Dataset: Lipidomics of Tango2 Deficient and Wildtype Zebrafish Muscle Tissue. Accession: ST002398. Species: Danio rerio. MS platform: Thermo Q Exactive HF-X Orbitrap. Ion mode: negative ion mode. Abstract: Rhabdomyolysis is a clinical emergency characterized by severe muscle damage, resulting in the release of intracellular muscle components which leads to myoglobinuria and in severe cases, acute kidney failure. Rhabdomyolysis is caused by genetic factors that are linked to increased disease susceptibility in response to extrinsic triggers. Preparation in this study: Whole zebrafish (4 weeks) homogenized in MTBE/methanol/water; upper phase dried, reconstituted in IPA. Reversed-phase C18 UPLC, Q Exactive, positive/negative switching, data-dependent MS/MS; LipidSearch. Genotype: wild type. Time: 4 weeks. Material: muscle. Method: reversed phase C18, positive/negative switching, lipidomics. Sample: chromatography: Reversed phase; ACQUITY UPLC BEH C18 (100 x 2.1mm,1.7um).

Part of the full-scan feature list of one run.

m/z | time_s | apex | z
716.5263 | 907 | 1.6e5 | -
1427.9956 | 908 | 7.7e5 | 1
532.7996 | 908 | 3.9e5 | -
397.0096 | 908 | 1.8e5 | -
759.7986 | 909 | 1.0e6 | 1
888.0645 | 909 | 5.0e5 | -
341.1087 | 909 | 2.6e5 | -
1068.0720 | 911 | 3.8e5 | 1
245.0793 | 911 | 2.7e5 | -
612.0388 | 911 | 2.2e5 | -
599.0513 | 912 | 2.5e5 | -
828.5774 | 912 | 2.3e5 | -
296.9966 | 912 | 2.1e5 | -
278.9863 | 912 | 2.0e5 | -
467.0131 | 912 | 2.0e5 | -
363.0061 | 912 | 1.7e5 | -
364.9845 | 912 | 1.5e5 | -
301.6906 | 913 | 4.9e5 | -
323.8113 | 913 | 2.2e5 | -
301.6742 | 915 | 5.2e5 | -
861.0551 | 915 | 4.0e5 | -
297.8692 | 916 | 7.2e5 | -
303.0059 | 916 | 2.2e5 | -
387.0245 | 917 | 4.2e5 | -
511.0374 | 917 | 2.2e5 | -
461.7925 | 917 | 1.6e5 | -
762.5088 | 919 | 4.6e5 | -
764.5237 | 919 | 4.3e5 | -
218.8919 | 919 | 3.5e5 | -
867.0859 | 919 | 2.9e5 | -
809.0984 | 919 | 2.8e5 | -
793.0669 | 919 | 2.4e5 | -
283.9454 | 919 | 2.3e5 | -
264.9903 | 919 | 2.1e5 | -
483.0075 | 919 | 2.0e5 | -
471.0424 | 919 | 1.7e5 | -
1042.0569 | 920 | 8.8e5 | 1
1418.1109 | 920 | 2.7e5 | -
344.9962 | 920 | 2.1e5 | -
531.7989 | 921 | 6.8e5 | -
731.7669 | 921 | 5.5e5 | 1
830.5940 | 921 | 3.2e5 | -
365.0029 | 921 | 3.1e5 | -
519.0252 | 921 | 2.5e5 | -
401.0214 | 921 | 2.3e5 | -
218.9877 | 921 | 2.0e5 | -
381.0153 | 921 | 1.8e5 | -
314.9870 | 921 | 1.8e5 | -
745.7833 | 923 | 1.3e6 | 1
1457.0259 | 923 | 3.4e5 | -
1426.9881 | 923 | 3.1e5 | -
216.9889 | 923 | 3.0e5 | -
425.0220 | 923 | 2.1e5 | -
447.0072 | 923 | 1.8e5 | -
1430.0099 | 924 | 4.4e5 | 1
248.9955 | 924 | 2.6e5 | -
281.0019 | 924 | 1.9e5 | -
323.0124 | 924 | 1.7e5 | -
823.0741 | 925 | 4.3e5 | -
1057.0750 | 925 | 3.8e5 | -
1007.2619 | 925 | 3.7e5 | -
540.0371 | 925 | 2.3e5 | -
204.9891 | 925 | 2.3e5 | -
242.9868 | 925 | 1.8e5 | -
352.8537 | 925 | 1.7e5 | -
1012.0440 | 927 | 1.9e6 | 1
1403.9993 | 927 | 4.2e5 | -
984.0139 | 927 | 3.2e5 | -
1502.0118 | 927 | 2.4e5 | -
453.0339 | 927 | 2.0e5 | -
501.0154 | 928 | 4.4e5 | -
491.0492 | 928 | 2.3e5 | -
787.8310 | 929 | 8.1e5 | -
301.6754 | 929 | 3.8e5 | -
554.8409 | 929 | 3.0e5 | -
390.8705 | 929 | 2.2e5 | -
864.5430 | 931 | 4.9e5 | -
434.0258 | 931 | 3.4e5 | -
1566.9696 | 931 | 3.0e5 | -
297.0155 | 931 | 1.9e5 | -
1026.0604 | 932 | 3.7e5 | -
1028.8718 | 932 | 3.0e5 | -
248.9731 | 932 | 2.0e5 | -
356.9970 | 932 | 1.6e5 | -
878.0786 | 933 | 3.4e5 | -
1666.9619 | 933 | 3.3e5 | -
861.6215 | 933 | 2.9e5 | -
867.0854 | 933 | 2.3e5 | -
549.8460 | 933 | 2.3e5 | -
332.1129 | 933 | 2.2e5 | -
1110.1183 | 933 | 2.2e5 | -
801.8444 | 935 | 7.7e5 | 1
223.8390 | 935 | 3.6e5 | -
373.0098 | 935 | 3.4e5 | -
701.5132 | 935 | 2.8e5 | -
464.9990 | 935 | 2.1e5 | -
717.7514 | 935 | 1.7e5 | -
393.0152 | 935 | 1.7e5 | -
266.9863 | 936 | 3.1e5 | -
1405.0046 | 936 | 3.1e5 | -
539.0316 | 936 | 2.6e5 | -
361.0092 | 936 | 2.6e5 | -
1446.9537 | 936 | 2.4e5 | -
465.7871 | 936 | 1.9e5 | -
326.1875 | 937 | 1.6e5 | -
862.6260 | 939 | 1.2e6 | -
919.1672 | 939 | 3.3e5 | -
341.1087 | 939 | 2.6e5 | -
460.1549 | 939 | 2.4e5 | -
290.9862 | 939 | 1.8e5 | -
794.0750 | 940 | 4.5e5 | -
451.0182 | 940 | 3.9e5 | -
864.5138 | 940 | 3.8e5 | -
766.5423 | 940 | 3.2e5 | -
301.8629 | 940 | 3.1e5 | -
832.6103 | 940 | 2.6e5 | -
612.0391 | 940 | 2.5e5 | -
793.0648 | 940 | 2.3e5 | -
351.0068 | 940 | 2.0e5 | -
218.8901 | 941 | 5.8e5 | -
680.0278 | 941 | 3.2e5 | -
437.0218 | 941 | 2.2e5 | -
1084.1050 | 943 | 6.0e5 | 1
747.4962 | 943 | 2.5e5 | -
248.9957 | 943 | 1.9e5 | -
791.5461 | 944 | 3.6e5 | -
861.6066 | 944 | 3.0e5 | -
923.1640 | 944 | 3.0e5 | -
228.9894 | 944 | 2.2e5 | -
371.9988 | 944 | 1.8e5 | -
878.0810 | 945 | 2.3e5 | -
491.0489 | 945 | 2.3e5 | -
300.9908 | 945 | 2.0e5 | -
415.0011 | 945 | 1.8e5 | -
259.0000 | 945 | 1.6e5 | -
218.8823 | 947 | 5.6e5 | -
773.8147 | 947 | 4.5e5 | -
736.5874 | 947 | 2.6e5 | -
815.8642 | 947 | 2.5e5 | -
381.0150 | 947 | 2.2e5 | -
242.9863 | 947 | 2.1e5 | -
375.0060 | 947 | 2.0e5 | -
361.0089 | 948 | 2.2e5 | -
1054.0894 | 949 | 1.5e6 | 1
788.8331 | 949 | 5.2e5 | -
839.0892 | 949 | 3.3e5 | -
850.5643 | 949 | 3.1e5 | -
436.0274 | 949 | 3.0e5 | -
227.7953 | 949 | 2.8e5 | -
549.8463 | 949 | 2.3e5 | -
822.0822 | 949 | 1.8e5 | -
429.0169 | 949 | 1.5e5 | -
774.8177 | 951 | 3.0e5 | -
465.7871 | 951 | 2.0e5 | -
273.8271 | 951 | 2.0e5 | -
877.0871 | 952 | 3.1e5 | -
609.5586 | 953 | 2.7e5 | -
341.1087 | 953 | 2.2e5 | -
254.9863 | 953 | 2.1e5 | -
539.0321 | 953 | 2.1e5 | -
419.0124 | 953 | 1.5e5 | -
829.8793 | 955 | 9.1e5 | 1
471.0244 | 955 | 3.6e5 | -
1069.1124 | 955 | 2.3e5 | -
745.5622 | 955 | 2.1e5 | -
428.9973 | 955 | 1.8e5 | -
326.1874 | 955 | 1.8e5 | -
290.9861 | 955 | 1.7e5 | -
1170.1796 | 956 | 3.0e5 | -
923.1653 | 956 | 2.0e5 | -
358.9943 | 956 | 1.8e5 | -
248.9731 | 956 | 1.8e5 | -
863.5093 | 957 | 1.1e6 | 1
553.8406 | 957 | 7.2e5 | -
218.8787 | 957 | 3.5e5 | -
496.1034 | 957 | 1.9e5 | -
762.6012 | 957 | 1.9e5 | -
242.1761 | 957 | 1.6e5 | -
412.8522 | 959 | 2.0e5 | -
271.0000 | 959 | 1.8e5 | -
203.7989 | 959 | 1.6e5 | -
673.4837 | 959 | 1.6e5 | -
296.9962 | 959 | 1.5e5 | -
843.8947 | 960 | 7.9e5 | 1
1456.0257 | 960 | 3.2e5 | -
499.0201 | 960 | 1.6e5 | -
341.0031 | 962 | 3.1e5 | -
793.0656 | 962 | 2.5e5 | -
305.0024 | 962 | 1.7e5 | -
863.5597 | 963 | 5.1e5 | -
861.6067 | 963 | 3.0e5 | -
322.9930 | 963 | 2.0e5 | -
1126.1514 | 964 | 5.9e5 | 1
861.6257 | 964 | 2.6e5 | -
839.0904 | 966 | 3.0e5 | -
218.8827 | 967 | 5.2e5 | -
275.8243 | 967 | 1.9e5 | -
397.0093 | 967 | 1.5e5 | -
923.1639 | 968 | 3.1e5 | -
223.8390 | 968 | 2.0e5 | -
397.2265 | 970 | 2.2e5 | -
242.9863 | 970 | 1.9e5 | -
232.9313 | 970 | 1.8e5 | -
862.5813 | 971 | 7.0e5 | -
919.1669 | 971 | 2.5e5 | -
248.9956 | 971 | 2.3e5 | -
1096.1349 | 972 | 1.3e6 | 1
815.8626 | 974 | 5.0e5 | 1
521.0214 | 974 | 4.1e5 | -
261.7751 | 974 | 2.3e5 | -
363.0060 | 974 | 2.0e5 | -
863.5891 | 975 | 4.4e5 | -
846.0822 | 975 | 4.0e5 | -
703.4726 | 975 | 2.5e5 | -
829.8788 | 976 | 8.7e5 | -
730.6203 | 976 | 5.0e5 | -
878.0783 | 976 | 2.8e5 | -
321.2106 | 976 | 2.0e5 | -
202.9393 | 976 | 1.7e5 | -
218.8904 | 978 | 7.8e5 | -
855.0931 | 978 | 3.1e5 | -
789.5490 | 978 | 2.7e5 | -
283.9451 | 978 | 1.8e5 | -
1455.0150 | 979 | 3.1e5 | -
1427.9960 | 979 | 2.9e5 | -
719.5886 | 979 | 2.4e5 | -
1445.9504 | 979 | 2.2e5 | -
298.9930 | 979 | 1.8e5 | -
469.0283 | 979 | 1.6e5 | -
863.5261 | 980 | 1.3e6 | -
862.5290 | 980 | 4.0e5 | -
1040.1134 | 980 | 2.9e5 | -
536.7944 | 982 | 4.3e5 | -
496.1031 | 982 | 2.4e5 | -
719.4679 | 982 | 2.1e5 | -
254.9865 | 982 | 2.1e5 | -
491.0309 | 982 | 2.0e5 | -
871.9248 | 983 | 9.1e5 | -
343.0183 | 983 | 1.5e5 | -
301.6749 | 984 | 4.3e5 | -
339.1998 | 984 | 3.7e5 | -
731.6218 | 984 | 1.8e5 | -
554.8411 | 986 | 3.8e5 | -
861.6241 | 986 | 2.9e5 | -
1430.0120 | 986 | 2.5e5 | -
831.8861 | 987 | 2.7e5 | -
885.9413 | 988 | 6.2e5 | 1
1168.2002 | 988 | 4.4e5 | 1
1007.2618 | 988 | 2.8e5 | -
1011.8779 | 988 | 2.8e5 | -
673.4843 | 988 | 2.0e5 | -
455.0133 | 988 | 1.6e5 | -
276.9907 | 988 | 1.5e5 | -
540.0362 | 990 | 2.3e5 | -
294.1829 | 990 | 1.5e5 | -
341.1086 | 991 | 2.8e5 | -
599.0501 | 991 | 2.4e5 | -
235.9259 | 992 | 2.9e5 | -
491.0490 | 992 | 2.6e5 | -
301.6912 | 992 | 2.1e5 | -
432.0182 | 992 | 2.0e5 | -
701.5867 | 992 | 1.8e5 | -
379.0002 | 992 | 1.6e5 | -
823.0748 | 994 | 4.1e5 | -
353.2003 | 994 | 3.5e5 | -
680.0281 | 994 | 3.0e5 | -
264.9904 | 994 | 2.2e5 | -
263.7724 | 994 | 2.2e5 | -
465.7867 | 994 | 2.0e5 | -
390.8704 | 995 | 2.9e5 | -
232.9313 | 995 | 2.4e5 | -
609.5580 | 995 | 1.9e5 | -
324.9901 | 996 | 1.9e5 | -
367.0344 | 998 | 3.4e5 | -
246.9995 | 998 | 2.5e5 | -
374.9883 | 998 | 1.9e5 | -
729.6180 | 999 | 1.0e6 | -
1138.1851 | 999 | 9.5e5 | 1
385.0093 | 1000 | 2.9e5 | -
861.6203 | 1000 | 2.7e5 | -
244.9842 | 1000 | 2.5e5 | -
415.0172 | 1000 | 2.3e5 | -
435.0073 | 1000 | 2.0e5 | -
206.9421 | 1000 | 1.9e5 | -
763.6079 | 1002 | 2.2e5 | -
354.9995 | 1002 | 1.7e5 | -
1475.9938 | 1003 | 3.2e5 | -
533.7992 | 1005 | 3.6e5 | -
731.6233 | 1005 | 2.3e5 | -
305.0023 | 1005 | 1.8e5 | -
1454.0099 | 1006 | 3.7e5 | -
283.0000 | 1006 | 2.6e5 | -
702.5175 | 1006 | 2.4e5 | -
809.0985 | 1006 | 2.3e5 | -
358.9941 | 1006 | 1.8e5 | -
283.9450 | 1006 | 1.5e5 | -
218.8917 | 1007 | 7.0e5 | -
895.1352 | 1007 | 3.5e5 | -
1622.2923 | 1007 | 2.8e5 | 1
747.6191 | 1007 | 2.4e5 | -
248.9957 | 1007 | 2.1e5 | -
858.9137 | 1009 | 3.3e5 | -
857.9104 | 1009 | 3.2e5 | -
1028.8719 | 1010 | 5.3e5 | -
261.7750 | 1010 | 2.2e5 | -
1017.8422 | 1010 | 2.2e5 | -
913.9724 | 1011 | 7.1e5 | 1
1075.0779 | 1011 | 3.3e5 | -
301.6911 | 1011 | 3.2e5 | -
805.5815 | 1011 | 2.9e5 | -
861.6024 | 1011 | 2.8e5 | -
321.2104 | 1011 | 2.6e5 | -
867.0841 | 1011 | 2.6e5 | -
209.8335 | 1011 | 2.4e5 | -
308.9968 | 1011 | 2.2e5 | -
549.8462 | 1013 | 2.9e5 | -
1427.9940 | 1013 | 2.8e5 | -
1478.0108 | 1013 | 2.3e5 | -
203.9407 | 1013 | 2.0e5 | -
395.0113 | 1014 | 2.7e5 | -
361.0089 | 1014 | 2.0e5 | -
250.9941 | 1014 | 1.9e5 | -
366.9994 | 1014 | 1.8e5 | -
423.0064 | 1014 | 1.8e5 | -
1211.2485 | 1015 | 3.3e5 | -
1473.9807 | 1015 | 2.7e5 | -
719.4683 | 1015 | 2.4e5 | -
257.0023 | 1015 | 1.7e5 | -
927.9883 | 1017 | 5.8e5 | 1
288.9905 | 1017 | 2.1e5 | -
248.9218 | 1017 | 1.8e5 | -
416.0745 | 1017 | 1.8e5 | -
326.1883 | 1017 | 1.7e5 | -
218.8880 | 1018 | 1.0e6 | -
872.9271 | 1018 | 4.6e5 | -
1007.2616 | 1018 | 3.1e5 | -
1477.0027 | 1018 | 2.7e5 | -
397.0096 | 1018 | 1.8e5 | -
1027.8691 | 1020 | 5.9e5 | -
762.6011 | 1020 | 3.4e5 | -
719.5889 | 1020 | 2.9e5 | -
1566.9703 | 1020 | 2.6e5 | -
737.5836 | 1020 | 1.9e5 | -
218.8792 | 1020 | 1.8e5 | -
735.5837 | 1021 | 5.5e5 | -
701.5138 | 1021 | 4.0e5 | -
906.1895 | 1021 | 3.5e5 | -
1445.9484 | 1021 | 3.0e5 | -
301.6741 | 1022 | 4.0e5 | -
305.0025 | 1022 | 1.5e5 | -
265.1485 | 1024 | 2.0e6 | -
855.0935 | 1024 | 2.2e5 | -
455.0134 | 1025 | 2.0e5 | -
300.9910 | 1025 | 1.8e5 | -
207.1387 | 1026 | 4.5e5 | -
420.9903 | 1026 | 2.8e5 | -
216.9888 | 1026 | 2.4e5 | -
415.0173 | 1026 | 2.3e5 | -
365.0025 | 1026 | 1.9e5 | -
862.5439 | 1028 | 3.3e5 | -
273.8271 | 1028 | 1.6e5 | -
1180.2322 | 1029 | 6.1e5 | 1
863.6208 | 1029 | 3.9e5 | -
725.6429 | 1029 | 3.8e5 | -
396.8791 | 1029 | 2.6e5 | -
377.0035 | 1029 | 2.4e5 | -
471.0244 | 1030 | 3.2e5 | -
436.0274 | 1030 | 2.6e5 | -
699.5002 | 1030 | 1.8e5 | -
746.6148 | 1032 | 7.4e5 | -
218.8834 | 1032 | 4.6e5 | -
1082.1611 | 1032 | 3.2e5 | -
839.0899 | 1032 | 2.6e5 | -
311.1685 | 1033 | 5.4e5 | -
266.1513 | 1033 | 3.8e5 | -
804.5774 | 1033 | 3.5e5 | -
373.0095 | 1033 | 2.0e5 | -
737.5847 | 1033 | 2.0e5 | -
325.1843 | 1035 | 6.5e5 | -
266.9864 | 1035 | 2.7e5 | -
203.9407 | 1035 | 2.5e5 | -
218.8975 | 1035 | 2.3e5 | -
395.0110 | 1035 | 2.3e5 | -
790.5439 | 1036 | 4.7e5 | -
673.4838 | 1036 | 2.6e5 | -
385.0094 | 1036 | 2.2e5 | -
361.0089 | 1036 | 2.1e5 | -
351.0070 | 1036 | 1.9e5 | -
303.0060 | 1036 | 1.8e5 | -
535.7941 | 1037 | 1.2e6 | -
293.1797 | 1037 | 8.8e5 | -
494.1061 | 1037 | 6.5e5 | -
440.9962 | 1037 | 2.8e5 | -
554.8407 | 1037 | 2.6e5 | -
263.7722 | 1037 | 2.2e5 | -
723.5007 | 1037 | 1.7e5 | -
899.9574 | 1039 | 4.1e5 | 1
703.4723 | 1039 | 3.5e5 | -
1454.0081 | 1039 | 3.0e5 | -
1666.9621 | 1039 | 2.9e5 | -
